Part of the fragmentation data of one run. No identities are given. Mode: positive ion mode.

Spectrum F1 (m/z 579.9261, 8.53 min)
#Mass | Int. (%)
81.0318 | 80
99.0818 | 75
115.1096 | 70
117.0910 | 63
173.1486 | 67
177.1149 | 57
330.2412 | 69
463.3777 | 68
571.4088 | 100
572.4080 | 68

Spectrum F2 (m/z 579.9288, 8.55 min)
#Mass | Int. (%)
99.1195 | 55
115.1118 | 54
116.1203 | 43
117.0896 | 42
173.1566 | 60
175.1394 | 80
177.1126 | 65
311.2918 | 100
376.2042 | 70
545.3707 | 43

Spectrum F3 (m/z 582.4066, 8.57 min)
#Mass | Int. (%)
115.1136 | 9
117.0907 | 15
173.1233 | 8
173.1545 | 9
272.1980 | 21
297.7336 | 9
579.2958 | 9
579.9061 | 14
580.4746 | 11
582.4033 | 100

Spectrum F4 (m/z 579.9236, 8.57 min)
#Mass | Int. (%)
115.1118 | 100
173.1511 | 77
200.1290 | 70
214.1575 | 75
243.1721 | 58
283.2659 | 48
330.7431 | 50
339.2496 | 58
571.3392 | 58
576.5267 | 86

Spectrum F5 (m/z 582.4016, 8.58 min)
#Mass | Int. (%)
87.0451 | 12
99.0793 | 6
185.1367 | 7
301.2217 | 6
311.2933 | 9
330.7447 | 6
481.6944 | 7
579.9400 | 6
580.4420 | 18
582.4036 | 100

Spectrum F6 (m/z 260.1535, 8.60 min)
#Mass | Int. (%)
146.0636 | 11
147.0674 | 13
151.1535 | 4
173.0894 | 4
175.0621 | 100
176.0688 | 11
188.0704 | 22
189.0797 | 8
257.1221 | 5
258.1505 | 5

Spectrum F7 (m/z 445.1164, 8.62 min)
#Mass | Int. (%)
98.9085 | 15
147.0648 | 25
169.0997 | 13
228.1872 | 14
359.0402 | 16
360.2079 | 15
361.0382 | 20
399.2258 | 42
443.1601 | 15
443.3301 | 100

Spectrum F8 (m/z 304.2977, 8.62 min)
#Mass | Int. (%)
80.0514 | 22
91.0574 | 9
168.9502 | 8
244.1640 | 6
258.1541 | 8
260.1917 | 8
284.2920 | 5
302.1988 | 10
302.2867 | 12
304.3008 | 100

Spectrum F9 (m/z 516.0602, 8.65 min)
#Mass | Int. (%)
87.0431 | 63
133.0862 | 46
185.9508 | 46
190.9074 | 100
191.9017 | 46
235.1814 | 73
281.0648 | 64
385.3106 | 55
513.3735 | 51
514.3444 | 66

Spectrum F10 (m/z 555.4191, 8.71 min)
#Mass | Int. (%)
87.0450 | 20
117.0902 | 7
124.0882 | 12
228.1736 | 7
376.7772 | 7
415.2452 | 7
437.3918 | 8
513.0662 | 8
537.4276 | 7
555.4203 | 100

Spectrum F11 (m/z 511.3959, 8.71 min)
#Mass | Int. (%)
162.0979 | 8
175.1325 | 8
257.2606 | 8
291.1179 | 8
373.9445 | 8
434.8124 | 12
508.4820 | 9
508.5471 | 100
509.5523 | 45
511.4002 | 74

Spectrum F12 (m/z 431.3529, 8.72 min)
#Mass | Int. (%)
98.9851 | 18
165.0930 | 28
167.0675 | 45
179.0036 | 18
181.0842 | 14
198.9909 | 22
247.0116 | 14
429.2835 | 25
429.3074 | 20
431.3554 | 100

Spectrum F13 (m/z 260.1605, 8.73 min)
#Mass | Int. (%)
146.0602 | 1
147.0672 | 2
175.0621 | 17
176.0669 | 5
186.0580 | 1
188.0721 | 2
190.0812 | 1
252.2710 | 1
258.1812 | 1
260.1634 | 100

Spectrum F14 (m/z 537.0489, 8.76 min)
#Mass | Int. (%)
117.0912 | 90
175.1355 | 18
203.1278 | 21
215.1443 | 18
233.1738 | 30
282.2767 | 100
299.3061 | 29
332.1004 | 12
340.2882 | 11
475.2971 | 17

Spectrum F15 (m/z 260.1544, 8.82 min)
#Mass | Int. (%)
146.0592 | 20
147.0686 | 17
161.0550 | 6
174.0548 | 8
175.0641 | 100
176.0652 | 30
186.0533 | 9
188.0687 | 21
189.0785 | 10
258.1452 | 13

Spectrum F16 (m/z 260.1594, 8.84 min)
#Mass | Int. (%)
140.0004 | 3
147.0648 | 9
161.0466 | 3
162.0511 | 3
175.0631 | 100
176.0681 | 8
188.0701 | 13
189.0796 | 4
232.1304 | 3
257.1377 | 3

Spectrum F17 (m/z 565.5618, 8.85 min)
#Mass | Int. (%)
281.2932 | 14
282.2808 | 49
283.2776 | 18
298.1676 | 9
298.2769 | 7
299.3066 | 11
309.3232 | 9
310.3117 | 100
327.3391 | 14
565.5651 | 78

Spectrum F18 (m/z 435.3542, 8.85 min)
#Mass | Int. (%)
85.1025 | 8
98.9844 | 100
116.9940 | 19
197.0138 | 7
213.0078 | 6
228.9990 | 12
230.9920 | 7
297.1967 | 7
433.2898 | 14
435.3545 | 12

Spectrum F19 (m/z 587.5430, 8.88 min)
#Mass | Int. (%)
98.9845 | 53
117.0853 | 62
131.0699 | 87
204.9721 | 56
288.9284 | 53
291.2224 | 64
349.2561 | 100
562.3672 | 56
573.4095 | 58
584.3824 | 53

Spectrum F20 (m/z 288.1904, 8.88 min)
#Mass | Int. (%)
130.0678 | 12
173.0647 | 13
175.0622 | 100
176.0688 | 19
203.0896 | 10
215.1611 | 11
230.8974 | 12
284.9457 | 12
286.1828 | 38
286.3096 | 23

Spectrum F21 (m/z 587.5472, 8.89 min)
#Mass | Int. (%)
87.0429 | 16
117.0912 | 13
135.1163 | 8
197.1196 | 8
222.1932 | 10
244.1416 | 12
558.0096 | 14
585.4857 | 9
585.5655 | 8
587.5521 | 100

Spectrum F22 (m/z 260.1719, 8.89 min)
#Mass | Int. (%)
128.0441 | 6
134.0639 | 5
146.0618 | 5
147.0657 | 8
175.0624 | 100
176.0667 | 7
188.0682 | 23
190.0878 | 4
228.1876 | 5
258.1539 | 7

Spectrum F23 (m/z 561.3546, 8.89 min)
#Mass | Int. (%)
279.2255 | 8
281.2922 | 11
282.2784 | 100
299.3058 | 14
310.3102 | 84
311.3071 | 8
327.3342 | 14
559.3837 | 39
559.4740 | 6
559.5239 | 8

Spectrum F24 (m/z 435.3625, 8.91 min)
#Mass | Int. (%)
98.9834 | 100
100.1186 | 3
116.9913 | 13
139.0758 | 3
168.0730 | 3
194.9850 | 4
206.1141 | 3
267.1712 | 9
357.2256 | 3
433.2769 | 3

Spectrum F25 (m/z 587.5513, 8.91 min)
#Mass | Int. (%)
87.0415 | 10
126.0605 | 6
188.0860 | 5
230.2233 | 5
252.1339 | 5
283.2131 | 5
286.9297 | 6
558.0148 | 9
586.0457 | 6
587.5484 | 100

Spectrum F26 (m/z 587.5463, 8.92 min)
#Mass | Int. (%)
87.0444 | 9
99.1199 | 5
147.9908 | 5
154.0876 | 5
175.1338 | 7
315.2310 | 7
372.7998 | 6
558.0125 | 7
586.0341 | 10
587.5515 | 100

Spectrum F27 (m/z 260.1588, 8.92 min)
#Mass | Int. (%)
129.0192 | 3
146.0585 | 8
147.0687 | 9
158.0572 | 3
175.0619 | 100
176.0688 | 13
186.0605 | 3
188.0695 | 16
200.1067 | 3
258.1432 | 4

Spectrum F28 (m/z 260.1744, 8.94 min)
#Mass | Int. (%)
129.0585 | 3
146.0580 | 12
147.0695 | 14
163.1279 | 4
174.0551 | 3
175.0631 | 100
176.0647 | 13
188.0692 | 17
189.0786 | 10
258.1563 | 4

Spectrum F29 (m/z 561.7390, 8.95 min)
#Mass | Int. (%)
117.0904 | 10
186.1261 | 6
281.2968 | 15
282.2798 | 77
299.3052 | 15
309.3279 | 16
310.3120 | 100
311.3135 | 6
327.3351 | 11
559.3708 | 13

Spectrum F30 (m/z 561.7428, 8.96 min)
#Mass | Int. (%)
117.0882 | 9
186.1230 | 6
281.2935 | 12
282.2790 | 100
299.3036 | 8
309.3298 | 11
310.3113 | 63
311.3138 | 7
327.3363 | 5
559.3876 | 20

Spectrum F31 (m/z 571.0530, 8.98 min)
#Mass | Int. (%)
215.1444 | 27
283.2830 | 53
284.2864 | 34
291.2094 | 18
300.3075 | 18
310.3060 | 24
311.3179 | 37
312.3263 | 30
567.5674 | 29
571.0579 | 100

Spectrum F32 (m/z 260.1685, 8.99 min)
#Mass | Int. (%)
147.0655 | 4
158.0625 | 1
162.0530 | 1
175.0623 | 20
176.0668 | 3
182.8858 | 1
188.0706 | 4
189.0782 | 1
202.0865 | 1
260.1646 | 100

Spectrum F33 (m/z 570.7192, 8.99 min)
#Mass | Int. (%)
117.0897 | 28
215.1452 | 41
282.2810 | 33
283.2804 | 88
310.3132 | 24
311.3163 | 23
312.3173 | 32
567.5753 | 77
568.5685 | 38
570.7217 | 100

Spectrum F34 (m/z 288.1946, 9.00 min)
#Mass | Int. (%)
124.0926 | 3
146.0617 | 4
147.0641 | 3
148.1149 | 5
151.0796 | 5
175.0634 | 21
188.0737 | 3
286.1815 | 7
286.3060 | 10
288.1959 | 100

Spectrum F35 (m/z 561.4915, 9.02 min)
#Mass | Int. (%)
279.2302 | 19
280.2404 | 6
281.2929 | 12
282.2791 | 100
283.2831 | 11
299.3073 | 21
309.3261 | 13
310.3098 | 95
327.3352 | 16
559.3824 | 24

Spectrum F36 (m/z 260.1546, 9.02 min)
#Mass | Int. (%)
145.8147 | 5
146.0592 | 9
147.0691 | 11
163.0617 | 6
175.0624 | 100
176.0691 | 15
186.0536 | 8
188.0687 | 37
203.0947 | 6
229.0255 | 7

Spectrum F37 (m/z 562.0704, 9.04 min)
#Mass | Int. (%)
117.0900 | 7
279.2336 | 9
281.2934 | 16
282.2787 | 100
299.3082 | 9
309.3271 | 23
310.3099 | 97
311.3135 | 15
327.3359 | 20
559.3732 | 7

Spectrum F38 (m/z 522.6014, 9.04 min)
#Mass | Int. (%)
142.1039 | 2
185.1300 | 3
188.9045 | 2
190.9001 | 8
208.9066 | 2
270.3179 | 6
290.8273 | 2
463.2891 | 2
520.5432 | 3
522.5964 | 100

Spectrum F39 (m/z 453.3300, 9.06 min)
#Mass | Int. (%)
81.0665 | 24
98.9843 | 61
99.0769 | 26
187.0364 | 100
188.0101 | 23
202.1350 | 29
205.0409 | 23
215.1667 | 30
231.2054 | 23
450.1388 | 26

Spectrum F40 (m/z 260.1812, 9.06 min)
#Mass | Int. (%)
146.0601 | 7
147.0670 | 12
175.0625 | 100
176.0737 | 5
186.0517 | 6
188.0706 | 19
189.0790 | 6
190.0877 | 7
202.0884 | 6
231.0250 | 5

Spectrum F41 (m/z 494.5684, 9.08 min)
#Mass | Int. (%)
95.0851 | 2
98.9830 | 11
175.1520 | 3
283.1724 | 3
385.3199 | 3
435.3566 | 4
453.3435 | 2
460.9551 | 2
492.4556 | 2
494.5634 | 100

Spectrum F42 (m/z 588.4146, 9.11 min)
#Mass | Int. (%)
81.0329 | 100
87.0427 | 41
117.0888 | 50
186.1291 | 69
310.3066 | 43
320.2934 | 46
558.0113 | 49
575.3608 | 49
585.3653 | 41
586.0420 | 60

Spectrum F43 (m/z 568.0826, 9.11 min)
#Mass | Int. (%)
281.2959 | 12
282.2794 | 91
283.2838 | 25
299.3047 | 14
309.3280 | 10
310.3109 | 100
311.3157 | 23
327.3364 | 14
565.5682 | 74
566.5691 | 36

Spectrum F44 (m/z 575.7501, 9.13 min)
#Mass | Int. (%)
115.0758 | 18
117.0901 | 100
137.1056 | 26
175.1323 | 28
186.1278 | 15
215.1429 | 36
233.1761 | 34
273.1896 | 31
485.3292 | 18
573.3672 | 18

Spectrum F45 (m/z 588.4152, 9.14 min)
#Mass | Int. (%)
87.0439 | 100
117.0935 | 49
233.1818 | 66
244.1720 | 54
331.2306 | 51
574.3016 | 53
586.0524 | 49
586.4791 | 47
586.5509 | 69
588.4205 | 48

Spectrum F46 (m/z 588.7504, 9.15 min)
#Mass | Int. (%)
81.0288 | 54
117.0929 | 98
175.1326 | 100
176.1409 | 60
291.2156 | 61
526.2590 | 56
563.3843 | 69
564.4167 | 68
586.0525 | 66
586.4319 | 68

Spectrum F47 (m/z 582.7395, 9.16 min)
#Mass | Int. (%)
81.0318 | 93
117.0888 | 100
118.0951 | 26
175.1333 | 29
186.1243 | 50
233.1717 | 31
244.1657 | 44
267.1774 | 24
273.1845 | 38
429.2830 | 38

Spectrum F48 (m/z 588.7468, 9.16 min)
#Mass | Int. (%)
97.0670 | 24
117.0874 | 29
175.1317 | 100
244.1520 | 29
245.9406 | 23
247.8329 | 29
310.3099 | 20
403.0365 | 22
524.4079 | 23
586.0559 | 36

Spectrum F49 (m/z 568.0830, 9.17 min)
#Mass | Int. (%)
175.1331 | 16
281.2993 | 13
282.2797 | 100
283.2831 | 25
299.3064 | 14
310.3097 | 88
311.3115 | 23
327.3381 | 20
565.5676 | 70
566.5675 | 28

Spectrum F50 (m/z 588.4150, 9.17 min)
#Mass | Int. (%)
81.0321 | 38
99.0810 | 45
117.0914 | 80
175.1349 | 40
186.1232 | 94
215.1479 | 72
244.1728 | 38
447.2913 | 48
531.2723 | 36
586.0447 | 100

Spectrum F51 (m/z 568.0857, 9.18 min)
#Mass | Int. (%)
281.2965 | 14
282.2788 | 100
283.2854 | 21
299.3061 | 22
309.3227 | 22
310.3100 | 71
311.3120 | 24
327.3388 | 12
565.5674 | 69
566.5695 | 28

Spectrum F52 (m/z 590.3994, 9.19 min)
#Mass | Int. (%)
87.0446 | 11
117.0916 | 14
175.1315 | 9
186.1223 | 14
215.1454 | 11
310.3050 | 10
505.3340 | 9
587.5452 | 70
588.5527 | 35
590.4008 | 100

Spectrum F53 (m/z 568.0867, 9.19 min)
#Mass | Int. (%)
117.0895 | 20
175.1320 | 19
281.2944 | 26
282.2805 | 100
283.2814 | 27
310.3093 | 87
311.3111 | 19
327.3363 | 20
565.5687 | 75
566.5684 | 32

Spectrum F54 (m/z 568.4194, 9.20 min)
#Mass | Int. (%)
175.1304 | 18
282.2794 | 96
283.2831 | 20
299.3049 | 19
309.3250 | 22
310.3119 | 100
311.3125 | 31
327.3376 | 16
565.5663 | 72
566.5682 | 33

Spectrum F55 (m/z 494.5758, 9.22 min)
#Mass | Int. (%)
98.9839 | 100
187.0328 | 21
283.2662 | 15
286.2756 | 16
341.0327 | 15
435.3620 | 25
436.3698 | 19
453.3391 | 78
454.3293 | 26
457.3338 | 20

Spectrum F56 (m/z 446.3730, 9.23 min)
#Mass | Int. (%)
98.9836 | 86
107.0862 | 85
139.0743 | 69
141.0463 | 53
149.1347 | 44
225.1564 | 44
401.2376 | 53
428.3767 | 82
443.3367 | 100
444.3424 | 97

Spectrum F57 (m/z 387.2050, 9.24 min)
#Mass | Int. (%)
118.0988 | 7
133.1040 | 6
283.1583 | 5
304.2424 | 5
305.2150 | 4
338.3768 | 5
367.3441 | 4
385.2290 | 7
385.2654 | 24
387.1998 | 100

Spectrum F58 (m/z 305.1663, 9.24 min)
#Mass | Int. (%)
80.0491 | 52
189.7877 | 34
190.1055 | 58
239.1353 | 58
303.0949 | 100
303.1345 | 34
303.1737 | 56

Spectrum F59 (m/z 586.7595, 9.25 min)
#Mass | Int. (%)
81.0293 | 41
117.0911 | 100
157.1031 | 29
175.1317 | 37
245.9425 | 27
273.6945 | 28
389.2542 | 42
409.2851 | 33
438.8112 | 32
447.2901 | 44

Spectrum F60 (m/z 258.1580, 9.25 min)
#Mass | Int. (%)
146.0575 | 14
147.0649 | 6
175.0625 | 100
176.0678 | 12
186.0518 | 24
188.0682 | 17
189.0809 | 6
190.8953 | 4
200.0643 | 6
240.2701 | 8

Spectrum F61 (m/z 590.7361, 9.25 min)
#Mass | Int. (%)
101.0954 | 24
117.0913 | 42
247.8308 | 22
310.3166 | 46
438.2942 | 24
587.5468 | 100
588.3909 | 26
588.5554 | 52
588.9026 | 32
590.7361 | 89

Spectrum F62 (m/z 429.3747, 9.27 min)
#Mass | Int. (%)
151.0700 | 4
163.1100 | 4
165.0896 | 41
166.0920 | 6
167.0693 | 11
177.0911 | 4
205.1258 | 7
219.1388 | 6
427.3023 | 24
429.3748 | 100

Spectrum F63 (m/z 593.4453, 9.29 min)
#Mass | Int. (%)
117.0919 | 17
175.1347 | 14
233.1741 | 11
310.3106 | 40
589.6853 | 11
590.0673 | 48
590.4027 | 100
590.7323 | 22
591.0642 | 13
591.4133 | 20

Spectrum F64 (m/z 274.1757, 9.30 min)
#Mass | Int. (%)
125.0884 | 18
133.1036 | 20
146.0629 | 36
147.0368 | 21
154.1474 | 12
169.1070 | 19
175.0612 | 100
188.0657 | 13
272.2892 | 40

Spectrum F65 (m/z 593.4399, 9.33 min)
#Mass | Int. (%)
99.0827 | 22
108.0853 | 36
115.0741 | 31
117.0909 | 100
175.1342 | 33
233.1784 | 44
310.3103 | 37
389.2545 | 28
590.0671 | 29
590.3948 | 53

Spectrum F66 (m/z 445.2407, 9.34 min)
#Mass | Int. (%)
81.0695 | 10
129.1252 | 8
135.1234 | 9
157.1306 | 9
227.0882 | 7
399.2326 | 28
399.3636 | 8
443.2898 | 9
443.3343 | 51
445.2425 | 100

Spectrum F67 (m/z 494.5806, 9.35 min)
#Mass | Int. (%)
98.9852 | 100
233.2341 | 20
267.1856 | 25
304.2590 | 20
382.3345 | 19
435.2694 | 23
435.3489 | 29
453.3318 | 51
492.4400 | 22
492.6819 | 20

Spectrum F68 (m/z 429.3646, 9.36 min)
#Mass | Int. (%)
135.0826 | 16
165.0904 | 100
175.0798 | 10
175.1111 | 14
177.0836 | 10
190.1000 | 10
191.1085 | 11
205.1177 | 15
233.1503 | 13
427.3007 | 61

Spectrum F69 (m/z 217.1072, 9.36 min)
#Mass | Int. (%)
101.0640 | 77
147.0934 | 52
174.1774 | 77
198.9739 | 100

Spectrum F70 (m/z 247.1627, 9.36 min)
#Mass | Int. (%)
83.0601 | 7
107.0593 | 10
123.9251 | 10
124.0853 | 100
125.0708 | 5
125.0882 | 6
165.1177 | 8
206.1363 | 10
245.0996 | 7

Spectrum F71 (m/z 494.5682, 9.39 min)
#Mass | Int. (%)
87.0438 | 3
98.9836 | 11
116.9926 | 2
187.0315 | 3
253.2614 | 2
267.1750 | 6
291.1535 | 2
322.3087 | 2
453.3220 | 4
494.5659 | 100

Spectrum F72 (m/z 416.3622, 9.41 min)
#Mass | Int. (%)
80.9466 | 9
150.0662 | 7
151.0760 | 46
152.0770 | 10
173.0984 | 6
191.1055 | 27
205.1226 | 10
235.2457 | 6
278.1876 | 5
416.3605 | 100

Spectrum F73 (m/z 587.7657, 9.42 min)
#Mass | Int. (%)
108.0856 | 45
115.0746 | 28
117.0898 | 100
137.1061 | 28
175.1316 | 55
233.1749 | 66
251.1857 | 19
349.2582 | 21
544.3797 | 15
586.0491 | 32

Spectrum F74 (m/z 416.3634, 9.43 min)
#Mass | Int. (%)
147.0791 | 4
150.0662 | 5
151.0751 | 46
152.0771 | 10
153.0862 | 4
177.0899 | 7
191.1065 | 12
205.1242 | 6
219.1389 | 6
416.3651 | 100

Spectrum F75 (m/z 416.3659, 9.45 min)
#Mass | Int. (%)
80.9508 | 6
90.9752 | 5
150.0698 | 24
151.0724 | 51
152.0771 | 14
164.0867 | 7
191.1091 | 34
372.2354 | 5
413.3215 | 10
416.3633 | 100

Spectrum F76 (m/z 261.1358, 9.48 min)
#Mass | Int. (%)
84.0426 | 4
130.0662 | 5
133.0553 | 6
146.0597 | 5
147.0698 | 8
174.0544 | 5
175.0629 | 100
176.0669 | 6
188.0714 | 20
189.0735 | 15

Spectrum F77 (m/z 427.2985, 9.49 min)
#Mass | Int. (%)
121.0616 | 25
149.0963 | 25
163.1104 | 55
165.0901 | 100
167.0681 | 19
177.1297 | 33
189.1281 | 21
205.1214 | 25
219.0947 | 22
336.3318 | 18

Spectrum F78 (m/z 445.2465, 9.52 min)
#Mass | Int. (%)
107.0828 | 6
109.1093 | 7
165.0911 | 11
247.9815 | 7
341.0160 | 7
399.2476 | 16
422.4305 | 8
443.2935 | 18
443.3319 | 19
445.2411 | 100

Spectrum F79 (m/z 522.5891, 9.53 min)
#Mass | Int. (%)
127.1183 | 16
190.8511 | 14
190.9016 | 100
191.9038 | 28
208.9167 | 25
266.0966 | 15
308.8302 | 14
479.3225 | 20
507.5179 | 15
520.5696 | 27

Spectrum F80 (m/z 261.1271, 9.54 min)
#Mass | Int. (%)
75.0819 | 6
146.0626 | 12
148.0654 | 9
162.0568 | 5
175.0630 | 100
176.0702 | 25
176.1433 | 5
186.8838 | 5
188.0688 | 34
190.0820 | 8

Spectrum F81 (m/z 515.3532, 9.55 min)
#Mass | Int. (%)
98.9834 | 9
149.1170 | 9
181.9571 | 8
190.9057 | 11
200.0167 | 8
305.0563 | 8
494.5199 | 18
512.5053 | 19
513.2311 | 10
515.3524 | 100

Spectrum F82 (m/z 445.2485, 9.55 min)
#Mass | Int. (%)
133.9770 | 10
139.0786 | 7
162.9033 | 9
179.1080 | 8
219.1010 | 12
313.3174 | 9
399.2347 | 19
443.2959 | 48
443.3343 | 87
445.2426 | 100

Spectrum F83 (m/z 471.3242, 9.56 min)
#Mass | Int. (%)
147.1221 | 7
173.1092 | 4
188.1094 | 4
211.1637 | 4
213.0507 | 5
233.1690 | 5
344.2925 | 4
425.3206 | 4
431.8710 | 6
471.3292 | 100

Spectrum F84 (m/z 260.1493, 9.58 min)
#Mass | Int. (%)
90.9772 | 7
143.8245 | 5
147.0628 | 11
162.0497 | 4
174.0555 | 7
174.9645 | 6
175.0620 | 100
176.0652 | 14
188.0665 | 12
189.0752 | 6

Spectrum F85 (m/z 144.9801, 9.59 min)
#Mass | Int. (%)
117.9818 | 11
121.9658 | 100
127.9742 | 5
144.9824 | 39

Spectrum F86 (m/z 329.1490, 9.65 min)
#Mass | Int. (%)
149.0907 | 25
153.0787 | 37
158.9679 | 36
283.1506 | 100
293.1500 | 24
327.2035 | 46

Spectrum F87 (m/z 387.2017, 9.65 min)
#Mass | Int. (%)
81.0711 | 5
145.0953 | 6
197.0816 | 7
203.9309 | 6
231.1685 | 7
341.1960 | 17
342.1903 | 5
385.0274 | 8
385.2604 | 20
387.1979 | 100

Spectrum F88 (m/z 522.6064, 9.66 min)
#Mass | Int. (%)
87.0441 | 70
89.0613 | 54
137.0665 | 54
164.9245 | 60
184.1356 | 68
190.9008 | 91
208.9054 | 100
270.3244 | 58
323.1398 | 82
452.4360 | 61

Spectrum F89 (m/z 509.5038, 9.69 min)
#Mass | Int. (%)
253.2623 | 8
254.2487 | 62
255.2527 | 13
271.2715 | 16
281.2999 | 20
282.2787 | 62
283.2841 | 18
300.3080 | 13
310.3095 | 16
509.5094 | 100

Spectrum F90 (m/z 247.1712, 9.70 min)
#Mass | Int. (%)
124.0857 | 100
125.0918 | 5
148.0874 | 11
165.1104 | 5
170.1135 | 5
189.1107 | 14
206.1444 | 5

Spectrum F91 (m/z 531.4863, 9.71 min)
#Mass | Int. (%)
229.2039 | 9
291.8056 | 9
335.1445 | 10
348.9787 | 10
365.2526 | 9
430.3866 | 11
431.3909 | 9
487.7973 | 11
510.4236 | 9
531.4809 | 100

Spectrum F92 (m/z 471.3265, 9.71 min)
#Mass | Int. (%)
124.0847 | 8
140.1432 | 7
267.8087 | 6
332.8269 | 8
369.2259 | 5
408.2512 | 14
468.3701 | 7
468.5529 | 7
469.1671 | 9
471.3281 | 100

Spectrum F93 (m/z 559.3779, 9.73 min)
#Mass | Int. (%)
87.0447 | 48
124.0882 | 9
135.1165 | 9
171.1449 | 7
381.9829 | 8
394.3247 | 7
556.3453 | 8
557.3740 | 10
557.4413 | 7
559.3804 | 100

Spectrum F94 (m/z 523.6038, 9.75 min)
#Mass | Int. (%)
87.0431 | 7
190.9043 | 36
191.8965 | 6
256.2651 | 6
268.2924 | 7
270.3134 | 9
306.8254 | 6
479.3429 | 6
521.5875 | 15
523.6039 | 100

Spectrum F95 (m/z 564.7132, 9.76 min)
#Mass | Int. (%)
87.0588 | 13
282.2788 | 58
283.2831 | 14
310.3094 | 56
311.3097 | 37
312.3299 | 15
516.3174 | 19
561.2684 | 22
561.3243 | 100
562.3323 | 57

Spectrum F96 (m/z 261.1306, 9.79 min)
#Mass | Int. (%)
140.0494 | 5
144.0592 | 7
146.0556 | 10
147.0647 | 13
175.0620 | 100
176.0657 | 10
188.0719 | 44
189.0810 | 6
232.1623 | 6
261.1304 | 77

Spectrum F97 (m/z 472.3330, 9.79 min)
#Mass | Int. (%)
98.9826 | 90
177.1098 | 74
203.0229 | 94
317.1214 | 61
331.1189 | 100
334.3064 | 77
412.9925 | 68
424.2076 | 58
425.3301 | 68
439.2508 | 84

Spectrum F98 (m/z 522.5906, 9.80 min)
#Mass | Int. (%)
190.9016 | 5
273.1855 | 2
280.2519 | 2
281.3031 | 2
384.8523 | 2
448.7716 | 2
463.2625 | 2
479.3250 | 3
498.0912 | 2
522.5967 | 100

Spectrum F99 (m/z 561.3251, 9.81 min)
#Mass | Int. (%)
282.2765 | 9
310.3119 | 8
348.7432 | 5
515.3116 | 7
528.2040 | 5
558.6193 | 5
559.1913 | 5
559.3851 | 54
559.5215 | 24
561.3251 | 100

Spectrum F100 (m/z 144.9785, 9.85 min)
#Mass | Int. (%)
119.9722 | 6
121.9662 | 100
123.9708 | 4
131.9602 | 15
135.9657 | 4
144.9819 | 36

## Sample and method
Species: Homo sapiens
Instrument: maXis impact HD
Preparation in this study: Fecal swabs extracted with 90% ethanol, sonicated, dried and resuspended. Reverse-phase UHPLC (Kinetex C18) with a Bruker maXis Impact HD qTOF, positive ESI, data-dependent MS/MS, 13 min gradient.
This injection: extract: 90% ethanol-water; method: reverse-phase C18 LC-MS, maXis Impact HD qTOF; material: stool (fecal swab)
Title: American Gut Phase 1 - Metabolomics
